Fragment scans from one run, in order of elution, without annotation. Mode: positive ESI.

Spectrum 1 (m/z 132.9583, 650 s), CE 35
68.983 47
73.065 19
74.910 6
86.993 100
88.022 9
91.025 6
101.009 12
105.004 95
114.068 7
119.019 52

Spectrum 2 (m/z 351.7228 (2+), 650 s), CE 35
50.328 4
57.070 5
98.040 4
136.932 46
154.942 43
172.953 22
175.436 4
186.968 5
192.958 19
197.984 8
205.521 4
210.969 27
222.850 4
228.979 13
237.136 4
257.040 4
312.636 5
393.173 7
421.168 12
431.189 27
449.199 100
450.202 18
463.215 7
472.144 4
503.795 5
646.052 5
659.398 29
660.402 13

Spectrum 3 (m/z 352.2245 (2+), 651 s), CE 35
74.097 5
136.932 58
139.525 5
144.807 5
154.942 53
172.953 19
179.974 6
192.959 15
197.985 8
210.969 46
228.980 15
236.676 4
313.207 5
355.502 5
375.162 5
393.174 8
404.243 5
421.169 6
431.190 28
449.200 100
450.202 22
463.216 7
467.210 5
523.477 6
617.187 5
621.597 4
659.399 37
660.404 14

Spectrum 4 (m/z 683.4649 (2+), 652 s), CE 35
57.070 4
69.070 4
71.086 11
81.070 10
85.101 5
95.086 10
97.102 4
109.101 6
123.118 3
173.536 4
290.935 20
308.946 10
346.962 3
429.172 4
431.188 5
449.200 13
501.134 8
523.474 100
524.478 19
529.166 11
544.177 13
554.198 4
557.159 4
572.208 19
585.192 6
795.387 3
800.416 5
843.462 9

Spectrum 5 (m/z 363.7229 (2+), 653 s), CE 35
58.065 7
84.081 10
89.060 4
136.932 23
154.942 17
172.953 4
179.974 4
192.958 11
197.984 7
210.969 17
228.979 8
251.048 7
293.180 7
311.190 6
373.147 4
429.173 57
430.176 8
447.184 100
448.187 22
461.200 7
683.397 4

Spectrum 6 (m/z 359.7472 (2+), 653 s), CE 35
57.070 33
67.054 12
71.086 28
81.070 15
85.101 13
95.086 27
109.102 18
138.965 15
156.975 58
182.007 100
194.991 32
200.018 48
213.002 29
238.034 37
349.163 19
367.175 20
385.185 13
405.191 17
420.237 13
423.201 24
451.233 30
476.264 38
477.268 17
494.274 12
523.473 13
643.422 57
644.424 27
661.431 20

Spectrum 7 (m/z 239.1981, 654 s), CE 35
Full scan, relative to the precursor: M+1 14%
121.150 15
144.879 15
239.199 100

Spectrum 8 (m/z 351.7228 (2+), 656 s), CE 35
55.255 5
56.979 5
60.928 5
74.097 7
106.349 5
126.923 5
136.932 55
154.942 53
172.953 22
175.567 5
192.958 19
197.984 8
210.968 39
228.979 18
305.020 5
307.672 5
375.163 13
376.165 5
393.173 5
421.168 8
431.188 33
432.193 9
446.185 5
449.200 100
450.203 23
463.214 7
659.400 31
660.402 15

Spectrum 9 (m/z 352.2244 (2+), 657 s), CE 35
71.086 6
102.373 5
107.053 5
118.921 6
136.932 67
154.942 49
172.953 22
192.958 23
197.985 6
201.935 5
210.969 37
217.466 5
225.507 5
228.979 19
244.585 5
375.162 9
395.037 5
421.168 11
431.188 31
432.191 8
449.199 100
450.203 21
463.215 11
467.211 5
514.037 5
556.210 6
659.399 38
660.402 13

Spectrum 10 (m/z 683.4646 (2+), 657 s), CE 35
57.070 4
69.070 5
71.086 12
81.070 7
83.086 5
85.101 7
95.086 13
97.102 4
109.101 6
239.239 4
290.935 21
308.946 9
315.967 5
346.963 5
431.190 5
449.199 13
501.134 11
523.474 100
524.477 22
529.166 13
544.178 13
554.199 6
572.209 20
585.194 6
587.218 4
597.328 4
795.393 5
843.461 10

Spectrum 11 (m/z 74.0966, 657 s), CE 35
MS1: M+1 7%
50.711 4
54.092 4
55.266 4
56.980 4
57.254 4
70.094 5
74.097 100

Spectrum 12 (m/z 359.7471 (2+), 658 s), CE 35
57.070 40
71.086 28
81.070 12
83.086 13
85.102 17
95.086 27
109.101 16
156.975 57
182.007 100
194.991 35
200.018 44
213.001 22
238.033 23
327.201 13
349.164 15
367.175 18
385.186 14
405.191 16
420.240 18
423.201 22
433.222 14
451.232 29
476.265 42
477.266 16
523.475 14
643.422 49
644.424 28
661.432 19

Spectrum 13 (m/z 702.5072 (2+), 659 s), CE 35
67.055 4
69.070 5
81.070 8
83.086 3
95.086 6
97.102 4
121.102 4
135.117 4
561.490 100
605.427 7
702.511 3

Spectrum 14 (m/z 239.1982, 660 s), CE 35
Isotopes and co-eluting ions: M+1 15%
77.038 12
95.086 14
239.199 100

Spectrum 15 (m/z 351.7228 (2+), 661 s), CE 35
84.448 7
110.669 7
112.825 6
117.215 6
124.228 6
131.726 6
136.932 57
154.942 56
172.953 23
173.546 13
192.958 18
198.376 7
210.969 37
228.980 12
246.159 8
350.046 6
375.164 9
393.173 11
421.168 10
431.190 22
432.191 10
449.199 100
450.204 18
463.217 13
534.448 7
626.522 7
659.397 34
660.402 15

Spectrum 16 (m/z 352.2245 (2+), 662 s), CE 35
66.930 6
67.558 6
73.907 6
74.097 8
105.952 6
135.438 6
136.932 57
154.942 39
172.953 22
182.602 7
189.890 6
192.958 11
198.969 8
210.968 29
215.995 6
228.979 14
241.503 6
335.296 7
421.167 11
431.189 24
431.221 6
433.279 7
449.199 100
450.203 20
452.207 7
619.148 6
621.605 6
659.399 30

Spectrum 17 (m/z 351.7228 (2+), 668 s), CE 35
67.054 31
69.070 10
71.086 10
81.070 54
83.086 19
92.621 10
95.086 46
107.086 12
109.102 13
123.117 28
136.931 32
149.975 11
150.002 9
154.942 14
210.969 19
272.059 9
302.383 9
317.286 13
335.296 100
396.340 9
431.190 12
434.449 9
449.200 55
450.203 10
488.548 9
583.161 9
617.204 10
659.401 22

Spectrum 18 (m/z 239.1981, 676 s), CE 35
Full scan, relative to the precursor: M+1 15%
123.976 10
144.130 9
171.089 9
239.199 100

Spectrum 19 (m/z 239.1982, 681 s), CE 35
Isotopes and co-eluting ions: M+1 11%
69.070 15
79.106 14
89.060 22
144.822 14
181.051 15
239.199 100

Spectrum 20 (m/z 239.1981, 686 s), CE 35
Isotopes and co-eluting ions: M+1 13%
53.881 11
63.408 12
69.771 11
77.305 10
77.477 12
81.360 11
117.552 11
118.622 12
122.016 12
123.501 11
135.506 12
138.534 11
155.228 10
157.682 13
169.621 13
173.534 12
215.302 13
239.199 100

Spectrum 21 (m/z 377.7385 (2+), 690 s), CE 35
136.932 29
154.942 19
172.953 8
179.974 5
192.958 14
197.985 8
210.969 26
228.979 7
321.211 13
339.222 6
401.179 7
429.173 8
447.184 13
457.204 58
458.209 13
475.215 100
476.219 24
489.231 8

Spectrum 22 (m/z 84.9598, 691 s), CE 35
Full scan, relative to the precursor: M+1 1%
51.293 80
57.666 100
58.608 86
62.217 98
80.340 92
82.980 78

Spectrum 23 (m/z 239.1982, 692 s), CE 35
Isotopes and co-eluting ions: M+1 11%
81.070 14
123.091 11
221.937 13
239.199 100

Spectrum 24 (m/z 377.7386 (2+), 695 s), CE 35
136.932 31
154.942 22
172.953 8
179.974 5
192.958 16
197.985 8
210.969 25
228.979 8
293.180 3
321.211 13
339.222 7
401.178 6
429.173 8
447.184 11
457.204 58
458.208 13
475.215 100
476.219 23
489.231 9
711.430 3

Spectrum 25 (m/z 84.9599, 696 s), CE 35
79.533 100
83.097 98

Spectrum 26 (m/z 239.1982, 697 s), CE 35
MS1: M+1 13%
67.656 9
75.630 9
119.090 11
147.413 10
150.294 9
173.488 11
239.199 100

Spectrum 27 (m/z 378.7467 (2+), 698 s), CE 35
136.932 71
154.942 57
172.953 27
179.974 7
192.958 35
197.985 15
210.969 58
228.979 16
293.180 7
321.211 16
322.215 11
339.221 7
401.178 8
429.173 9
430.176 7
447.183 17
448.187 11
457.204 55
458.208 54
459.220 21
475.215 95
476.219 100
477.230 62
478.237 10
489.230 7
490.235 8
713.444 19
714.450 8

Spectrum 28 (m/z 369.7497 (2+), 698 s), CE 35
57.070 50
67.055 20
69.070 24
71.086 27
81.070 25
83.086 22
93.070 13
95.086 28
138.965 22
156.975 78
182.007 100
194.991 44
200.017 32
213.002 26
220.023 48
238.033 42
295.213 31
306.282 21
323.245 29
375.181 16
393.190 16
431.207 56
432.208 26
459.238 79
460.240 23
575.507 23
695.452 98
696.455 65

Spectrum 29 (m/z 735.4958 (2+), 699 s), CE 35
67.055 8
69.070 10
81.070 14
83.086 8
93.070 4
95.086 13
97.102 8
109.102 6
121.102 9
135.117 6
290.935 10
308.947 5
321.211 4
429.173 9
447.183 10
457.204 25
475.215 42
476.218 7
527.152 6
555.182 9
570.192 12
575.506 100
576.509 25
580.212 5
598.224 16
735.502 11
754.476 5
895.494 9

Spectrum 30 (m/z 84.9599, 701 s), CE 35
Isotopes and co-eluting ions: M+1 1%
52.245 100
54.336 96
55.042 88
56.750 87
63.845 79
72.317 82
77.106 81
80.998 91

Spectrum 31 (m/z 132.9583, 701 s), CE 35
58.998 4
68.983 62
73.065 12
77.026 5
81.004 5
85.879 5
86.097 5
86.993 100
91.024 7
101.009 15
105.004 91
119.020 51
123.014 8
129.913 5

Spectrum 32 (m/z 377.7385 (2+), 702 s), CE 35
136.932 28
154.942 21
172.953 8
179.974 5
192.958 14
197.985 8
210.969 24
228.979 7
321.211 13
339.222 6
401.178 5
429.173 7
447.184 10
457.204 56
458.208 13
475.215 100
476.219 22
489.231 7
711.430 3

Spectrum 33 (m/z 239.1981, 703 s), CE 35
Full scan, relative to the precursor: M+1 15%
51.059 10
81.070 12
118.108 12
124.915 11
165.128 10
185.099 10
239.199 100

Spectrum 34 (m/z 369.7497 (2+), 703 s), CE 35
57.070 58
67.055 22
69.070 29
71.086 35
81.070 21
83.086 16
85.102 17
95.086 25
138.965 23
149.995 18
150.003 16
156.975 73
174.986 21
182.007 100
194.991 38
200.018 45
213.001 24
220.023 37
238.033 51
295.213 28
323.244 27
344.149 14
431.208 53
432.211 21
459.237 67
460.240 20
695.452 85
696.456 51

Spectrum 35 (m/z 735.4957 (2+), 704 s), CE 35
67.055 7
69.070 9
81.070 15
83.086 8
93.070 5
95.086 14
97.102 7
109.102 8
121.102 7
135.117 7
237.223 4
290.935 12
308.947 5
429.174 8
447.184 11
457.205 27
475.215 43
476.220 6
527.151 8
537.170 5
555.181 8
570.193 10
575.506 100
576.509 27
598.225 17
735.503 11
754.474 5
895.492 7

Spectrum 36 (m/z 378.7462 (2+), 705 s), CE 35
136.932 73
154.942 59
172.953 24
179.974 10
192.958 34
197.985 15
210.969 54
228.979 17
321.212 15
322.215 10
339.223 7
429.173 10
430.177 8
447.184 14
448.187 9
449.199 8
457.205 59
458.208 59
459.218 18
475.215 96
476.219 100
477.230 47
478.235 11
489.231 7
490.234 8
712.434 7
713.444 17
714.451 8

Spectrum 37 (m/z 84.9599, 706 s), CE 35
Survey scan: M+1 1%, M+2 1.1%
57.157 86
57.166 100
63.908 91
64.173 86
72.182 87
72.496 79
75.498 92
80.692 82

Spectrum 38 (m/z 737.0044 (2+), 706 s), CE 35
67.055 18
69.070 20
81.070 28
83.086 23
95.086 29
97.102 13
109.102 17
121.102 15
135.118 15
237.222 12
290.935 23
308.946 9
311.260 9
429.173 12
447.184 14
457.204 23
475.215 37
476.218 17
527.151 12
547.474 100
548.478 45
570.194 12
575.506 69
576.509 45
577.519 54
578.524 23
598.223 12
737.007 11

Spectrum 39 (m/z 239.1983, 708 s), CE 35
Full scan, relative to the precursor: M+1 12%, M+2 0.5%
66.943 8
72.883 6
239.199 100

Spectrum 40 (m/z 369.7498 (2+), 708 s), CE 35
57.070 56
69.070 18
71.086 56
85.101 17
95.086 13
138.964 21
156.975 59
163.996 15
182.007 100
194.957 13
194.991 26
200.017 42
213.002 24
220.023 41
238.033 46
258.793 14
295.213 26
306.281 17
323.245 14
403.211 17
405.299 14
431.205 58
441.230 14
459.237 43
543.899 14
575.505 21
695.453 78
696.456 41

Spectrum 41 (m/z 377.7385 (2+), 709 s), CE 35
136.932 9
154.942 13
168.958 3
172.953 13
186.969 7
190.964 4
197.984 4
210.969 11
215.995 4
224.984 4
228.979 16
242.995 7
321.212 3
339.222 9
353.237 3
401.178 3
447.184 8
457.204 8
475.215 100
476.219 21
489.231 29
490.234 8

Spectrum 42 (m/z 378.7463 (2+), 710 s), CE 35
136.932 67
154.942 54
172.953 23
179.974 8
192.958 29
197.985 11
210.969 50
228.979 17
321.212 15
322.215 9
339.222 7
401.179 8
429.173 9
430.178 6
447.184 13
448.187 8
449.199 8
457.205 53
458.208 55
459.218 18
475.215 100
476.219 93
477.230 45
478.234 9
489.231 7
490.237 7
713.445 17
714.448 8

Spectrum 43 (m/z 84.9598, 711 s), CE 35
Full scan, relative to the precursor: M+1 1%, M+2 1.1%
54.155 91
60.583 95
66.174 91
81.966 100

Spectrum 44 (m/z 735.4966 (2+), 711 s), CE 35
67.054 8
69.070 10
81.070 12
83.086 6
95.086 14
97.101 5
109.101 6
121.102 7
135.117 6
210.968 5
290.935 15
308.946 6
321.211 5
429.173 7
447.183 12
457.204 28
475.215 45
476.219 7
527.151 10
555.182 6
570.192 13
575.506 100
576.509 24
580.214 7
598.224 22
711.431 6
735.503 11
895.492 8

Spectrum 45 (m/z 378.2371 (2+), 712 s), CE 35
136.932 35
154.942 27
172.953 12
179.974 4
192.958 19
197.985 8
210.969 28
228.980 9
321.212 13
339.222 6
401.179 6
429.174 8
447.184 10
457.205 56
458.208 14
459.219 4
475.215 100
476.219 22
477.230 11
489.231 7
711.431 3
713.447 4

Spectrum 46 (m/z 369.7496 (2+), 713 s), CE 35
57.070 60
61.498 26
69.070 35
71.086 38
81.070 34
90.163 30
97.102 27
112.383 28
117.244 27
121.102 28
156.975 100
182.007 92
194.991 62
200.018 32
213.001 33
220.023 77
238.034 83
323.245 44
374.099 28
431.206 78
435.971 31
459.238 82
499.795 30
519.669 26
546.848 27
575.506 34
695.452 67
696.456 69

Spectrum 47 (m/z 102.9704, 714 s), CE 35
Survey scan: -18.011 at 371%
51.557 81
58.654 78
59.260 78
61.088 100
63.535 97
67.108 84
90.929 84
94.328 86

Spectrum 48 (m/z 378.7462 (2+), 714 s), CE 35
136.932 81
154.942 66
172.953 29
179.974 9
192.958 36
197.985 15
210.969 63
228.979 19
321.212 16
322.215 10
339.222 7
401.179 8
402.181 8
429.173 11
447.184 14
448.188 11
449.199 11
457.204 63
458.208 57
459.217 22
475.215 100
476.219 99
477.229 48
478.232 9
489.231 12
490.234 8
713.444 21
714.449 8

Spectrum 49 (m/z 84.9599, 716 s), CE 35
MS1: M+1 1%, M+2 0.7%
50.127 61
50.921 59
56.965 100
65.165 72
68.021 71

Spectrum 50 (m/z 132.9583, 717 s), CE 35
55.054 5
68.983 63
73.065 16
86.993 97
91.024 7
101.009 16
105.004 100
119.019 41
119.117 4
123.014 7

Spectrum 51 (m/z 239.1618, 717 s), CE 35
75.951 15
81.070 21
97.979 16
140.814 21
198.179 15
239.163 100

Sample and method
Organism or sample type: Vibrio cholerae
Instrument: Thermo Fusion Orbitrap
Strain: N16961 background
Material: bacterial cells
Method: rp pos
This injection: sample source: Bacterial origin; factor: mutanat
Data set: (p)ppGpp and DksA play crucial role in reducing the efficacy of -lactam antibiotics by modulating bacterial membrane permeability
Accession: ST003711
